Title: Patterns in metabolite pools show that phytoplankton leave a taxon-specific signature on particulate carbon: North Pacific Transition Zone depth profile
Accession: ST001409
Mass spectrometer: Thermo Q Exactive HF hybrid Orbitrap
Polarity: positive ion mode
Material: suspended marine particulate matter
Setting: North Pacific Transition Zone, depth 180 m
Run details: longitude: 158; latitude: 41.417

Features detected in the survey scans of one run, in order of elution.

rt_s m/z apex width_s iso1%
3 97.102 1.5e5 5 -
3 143.143 1.2e5 5 -
3 170.027 9.9e4 5 -
3 185.117 6.2e4 5 -
3 159.102 3.0e4 5 -
3 128.034 2.8e4 5 -
4 167.107 1.6e5 5 -
4 129.128 1.6e5 5 -
4 111.117 1.5e5 5 -
4 88.040 1.5e5 5 -
4 129.055 1.4e5 5 -
4 77.039 1.4e5 5 -
4 149.060 1.4e5 5 -
4 151.075 1.2e5 5 -
4 141.127 1.1e5 5 -
4 135.044 1.1e5 5 -
4 67.055 1.1e5 5 -
4 89.035 1.1e5 4 -
4 108.045 1.1e5 5 -
4 171.138 1.1e5 5 -
4 143.070 1.1e5 5 -
4 199.170 1.1e5 5 -
4 139.039 1.0e5 5 -
4 155.070 9.6e4 4 -
4 133.086 9.6e4 5 -
4 127.039 8.9e4 5 -
4 141.055 8.9e4 6 -
4 155.143 8.3e4 5 -
4 114.055 8.3e4 5 -
4 136.052 8.0e4 4 -
4 131.070 7.9e4 5 -
4 157.086 7.2e4 5 -
4 112.040 6.9e4 6 -
4 62.024 6.9e4 4 -
4 210.058 6.8e4 4 -
4 171.102 6.8e4 5 -
4 169.086 6.4e4 5 -
4 213.077 6.1e4 4 -
4 149.045 6.1e4 5 -
4 185.154 5.7e4 5 -
